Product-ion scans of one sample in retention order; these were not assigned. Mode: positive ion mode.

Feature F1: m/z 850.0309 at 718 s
pic 148.0611 / 0.03, pic 157.9565 / 0.03, pic 165.0055 / 0.03, pic 185.0491 / 0.03, pic 259.1750 / 0.03, pic 281.0956 / 0.03, pic 354.8765 / 0.03, pic 375.6534 / 0.03, pic 488.9648 / 0.07, pic 490.9670 / 0.06, pic 505.9687 / 0.16, pic 506.9679 / 1.00, pic 507.9650 / 0.12, pic 508.9682 / 0.80, pic 528.9865 / 0.05, pic 529.9851 / 0.22, pic 531.9846 / 0.19, pic 541.3588 / 0.04, pic 561.3735 / 0.03, pic 609.3157 / 0.03, pic 610.8677 / 0.03, pic 649.7579 / 0.03

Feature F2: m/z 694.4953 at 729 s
pic 69.0439 / 0.03, pic 87.0943 / 0.02, pic 91.0815 / 0.03, pic 145.9466 / 0.02, pic 148.9871 / 0.03, pic 196.0386 / 0.04, pic 224.8416 / 0.03, pic 231.1020 / 0.03, pic 236.8430 / 0.03, pic 285.9173 / 0.02, pic 439.2003 / 0.05, pic 440.3229 / 0.02, pic 495.2641 / 0.83, pic 540.4426 / 0.03, pic 551.3266 / 1.00, pic 607.3893 / 0.41, pic 611.5251 / 0.03, pic 639.7629 / 0.03, pic 675.6049 / 0.06, pic 676.6070 / 0.15, pic 677.6044 / 0.03, pic 678.5869 / 0.04

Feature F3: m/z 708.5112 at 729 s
pic 55.0290 / 0.04, pic 109.1008 / 0.04, pic 130.8476 / 0.03, pic 160.0421 / 0.03, pic 177.1311 / 0.03, pic 215.8943 / 0.03, pic 247.7987 / 0.03, pic 251.9031 / 0.04, pic 439.2033 / 0.08, pic 495.2647 / 0.76, pic 495.9445 / 0.03, pic 551.3263 / 1.00, pic 607.3900 / 0.35, pic 649.6724 / 0.03

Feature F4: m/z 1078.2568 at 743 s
pic 54.9985 / 0.24, pic 105.9632 / 0.29, pic 154.8392 / 0.28, pic 155.8612 / 0.27, pic 194.1498 / 0.28, pic 201.1192 / 0.30, pic 237.7953 / 0.32, pic 296.9922 / 0.31, pic 331.3264 / 0.34, pic 441.3598 / 0.46, pic 609.6387 / 0.31, pic 674.2072 / 0.30, pic 1078.2727 / 1.00

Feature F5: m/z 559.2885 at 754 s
pic 439.3375 / 0.02, pic 479.3302 / 0.01, pic 559.2867 / 1.00

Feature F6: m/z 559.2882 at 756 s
pic 439.3376 / 0.02, pic 479.3277 / 0.01, pic 559.2869 / 1.00

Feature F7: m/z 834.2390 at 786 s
pic 91.0568 / 0.32, pic 167.0547 / 0.69, pic 168.0549 / 0.14, pic 225.0425 / 0.30, pic 239.0941 / 0.98, pic 240.0960 / 0.22, pic 241.0903 / 0.19, pic 285.0084 / 0.17, pic 299.0605 / 1.00, pic 300.0606 / 0.37, pic 301.0584 / 0.58, pic 303.0193 / 0.15, pic 344.9777 / 0.14, pic 355.0686 / 0.82, pic 356.0695 / 0.42, pic 357.0668 / 0.63, pic 359.0269 / 0.46, pic 360.0258 / 0.22, pic 361.0254 / 0.34, pic 373.0794 / 0.20, pic 374.0803 / 0.14, pic 375.0779 / 0.16

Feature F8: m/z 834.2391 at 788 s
pic 91.0569 / 0.30, pic 167.0550 / 0.59, pic 225.0425 / 0.24, pic 239.0942 / 0.90, pic 240.0950 / 0.21, pic 241.0913 / 0.23, pic 285.0092 / 0.12, pic 299.0607 / 1.00, pic 300.0611 / 0.37, pic 301.0578 / 0.46, pic 344.9731 / 0.14, pic 346.9723 / 0.12, pic 355.0686 / 0.80, pic 356.0694 / 0.42, pic 357.0667 / 0.50, pic 359.0282 / 0.40, pic 360.0287 / 0.20, pic 361.0246 / 0.35, pic 373.0792 / 0.23, pic 374.0812 / 0.11, pic 375.0774 / 0.13, pic 420.9908 / 0.11

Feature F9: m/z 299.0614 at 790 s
pic 52.9511 / 0.03, pic 54.9382 / 0.03, pic 56.0002 / 0.03, pic 59.9927 / 0.03, pic 62.8898 / 0.03, pic 64.9810 / 0.04, pic 66.8998 / 0.04, pic 77.0582 / 0.04, pic 77.9888 / 0.04, pic 80.0926 / 0.04, pic 117.9421 / 0.04, pic 149.0425 / 0.05, pic 162.9979 / 0.04, pic 178.2129 / 0.06, pic 282.2783 / 1.00, pic 290.1416 / 0.05

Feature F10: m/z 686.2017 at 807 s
pic 91.0569 / 0.40, pic 114.0729 / 0.14, pic 149.0449 / 0.09, pic 167.0550 / 0.31, pic 168.0550 / 0.10, pic 225.0423 / 0.24, pic 227.0417 / 0.09, pic 239.0942 / 0.56, pic 240.0956 / 0.17, pic 241.0924 / 0.16, pic 299.0611 / 0.21, pic 300.0621 / 0.10, pic 301.0592 / 0.14, pic 355.0683 / 0.27, pic 356.0678 / 0.15, pic 357.0664 / 0.31, pic 359.0274 / 0.77, pic 360.0278 / 0.52, pic 361.0250 / 1.00, pic 375.0768 / 0.11, pic 420.9972 / 0.09, pic 431.0840 / 0.12

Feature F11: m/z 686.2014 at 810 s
pic 91.0568 / 0.36, pic 114.0729 / 0.14, pic 149.0442 / 0.08, pic 167.0549 / 0.39, pic 223.0635 / 0.07, pic 225.0423 / 0.27, pic 227.0402 / 0.09, pic 239.0942 / 0.52, pic 240.0944 / 0.14, pic 241.0911 / 0.18, pic 285.0089 / 0.08, pic 299.0607 / 0.21, pic 300.0616 / 0.09, pic 301.0578 / 0.14, pic 355.0686 / 0.25, pic 356.0697 / 0.15, pic 357.0669 / 0.28, pic 359.0270 / 0.88, pic 360.0275 / 0.51, pic 361.0249 / 1.00, pic 420.9912 / 0.11, pic 431.0864 / 0.12

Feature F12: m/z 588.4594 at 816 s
pic 348.2497 / 0.24, pic 588.4594 / 1.00

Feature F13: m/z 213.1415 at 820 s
pic 63.0527 / 0.01, pic 88.9416 / 0.01, pic 111.9445 / 0.01, pic 129.0476 / 0.01, pic 145.0420 / 0.07, pic 172.9321 / 0.01, pic 179.0991 / 0.01, pic 195.1305 / 0.08, pic 197.1102 / 0.03, pic 213.1410 / 1.00

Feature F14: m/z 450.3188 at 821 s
pic 50.0351 / 0.05, pic 84.9232 / 0.02, pic 108.9490 / 0.02, pic 180.8875 / 0.02, pic 314.9355 / 0.02, pic 325.1874 / 0.02, pic 358.3060 / 0.17, pic 360.3225 / 1.00, pic 403.0522 / 0.03, pic 404.3163 / 0.06, pic 450.3175 / 0.94

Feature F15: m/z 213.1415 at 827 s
pic 59.9751 / 0.01, pic 73.0820 / 0.01, pic 80.8919 / 0.01, pic 81.9049 / 0.01, pic 144.1903 / 0.01, pic 145.0422 / 0.06, pic 147.0220 / 0.01, pic 179.0993 / 0.01, pic 192.1297 / 0.01, pic 195.1306 / 0.07, pic 196.0558 / 0.01, pic 197.1097 / 0.05, pic 213.1411 / 1.00

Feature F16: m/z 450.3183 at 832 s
pic 51.9494 / 0.02, pic 81.9023 / 0.02, pic 85.9471 / 0.02, pic 191.9015 / 0.02, pic 195.1783 / 0.02, pic 199.1967 / 0.02, pic 358.3067 / 0.16, pic 360.3225 / 1.00, pic 404.3137 / 0.08, pic 450.3175 / 1.00

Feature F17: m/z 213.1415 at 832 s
pic 68.0011 / 0.01, pic 75.0921 / 0.01, pic 77.0502 / 0.01, pic 119.0357 / 0.01, pic 129.0471 / 0.01, pic 130.9652 / 0.01, pic 133.0352 / 0.01, pic 145.0422 / 0.07, pic 147.0218 / 0.01, pic 153.9641 / 0.01, pic 195.1306 / 0.08, pic 197.1098 / 0.04, pic 213.1410 / 1.00

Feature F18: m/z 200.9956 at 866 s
pic 97.0596 / 0.09, pic 131.9738 / 0.32, pic 136.9527 / 0.42, pic 145.0650 / 0.08, pic 145.1015 / 0.17, pic 149.9842 / 0.68, pic 159.9687 / 0.52, pic 173.0001 / 0.24, pic 173.0593 / 0.13, pic 173.0953 / 0.30, pic 173.9855 / 0.13, pic 176.0619 / 0.13, pic 176.9710 / 0.13, pic 177.0695 / 0.55, pic 177.9569 / 0.33, pic 177.9795 / 1.00, pic 182.9851 / 0.07, pic 183.0799 / 0.15, pic 190.9887 / 0.12, pic 195.0807 / 0.17, pic 195.9668 / 0.28, pic 200.9952 / 0.41

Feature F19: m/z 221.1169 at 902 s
pic 133.0641 / 0.04, pic 133.1001 / 0.04, pic 147.0791 / 0.06, pic 147.1160 / 0.05, pic 149.0949 / 0.05, pic 151.0736 / 0.05, pic 161.0593 / 0.12, pic 161.0953 / 0.22, pic 161.1313 / 0.04, pic 165.0531 / 0.05, pic 165.0894 / 0.04, pic 175.0747 / 0.09, pic 175.1116 / 0.14, pic 179.0685 / 0.05, pic 179.1054 / 0.13, pic 189.0534 / 0.06, pic 189.0898 / 0.06, pic 193.0844 / 0.07, pic 193.1208 / 0.08, pic 203.0688 / 0.09, pic 203.1058 / 0.17, pic 221.1141 / 1.00

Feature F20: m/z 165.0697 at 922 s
pic 109.0638 / 0.01, pic 109.1002 / 0.01, pic 119.0846 / 0.01, pic 123.0433 / 0.01, pic 123.0796 / 0.02, pic 137.0588 / 0.02, pic 137.0950 / 0.02, pic 141.0644 / 0.01, pic 147.0434 / 0.01, pic 147.0796 / 0.02, pic 165.0691 / 1.00

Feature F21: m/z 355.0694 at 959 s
pic 73.0467 / 0.10, pic 91.0568 / 1.00, pic 98.0476 / 0.06, pic 101.1133 / 0.08, pic 109.0667 / 0.09, pic 110.9024 / 0.05, pic 114.0729 / 0.16, pic 123.9023 / 0.05, pic 152.8642 / 0.06, pic 154.1118 / 0.06, pic 156.8446 / 0.05, pic 198.8195 / 0.05, pic 214.2171 / 0.06, pic 251.8294 / 0.06, pic 268.9778 / 0.29, pic 285.0093 / 0.62, pic 286.9866 / 0.34, pic 303.0196 / 0.42, pic 304.9995 / 0.12, pic 341.1367 / 0.06, pic 355.0693 / 0.65

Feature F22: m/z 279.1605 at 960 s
pic 85.0886 / 0.22, pic 91.9902 / 0.28, pic 112.0032 / 0.27, pic 149.0217 / 0.80, pic 167.0329 / 0.73, pic 177.0896 / 0.25, pic 187.1113 / 0.26, pic 191.0686 / 0.35, pic 191.1046 / 0.24, pic 200.8634 / 0.22, pic 205.0845 / 0.42, pic 215.1066 / 0.27, pic 219.0627 / 0.47, pic 219.1010 / 0.83, pic 223.1471 / 0.25, pic 228.1585 / 0.24, pic 233.0792 / 0.52, pic 233.1163 / 0.75, pic 261.0712 / 0.24, pic 261.1122 / 0.83, pic 279.1593 / 1.00

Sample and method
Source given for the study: environmental samples
Instrument: LTQ Orbitrap Elite
Study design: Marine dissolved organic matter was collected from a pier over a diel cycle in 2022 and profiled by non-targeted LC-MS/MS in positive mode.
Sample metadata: method: positive mode DDA LC-MS/MS, LTQ Orbitrap Elite; extract: PPL solid-phase extraction; setting: coastal pier, diel sampling; material: seawater dissolved organic matter
Project: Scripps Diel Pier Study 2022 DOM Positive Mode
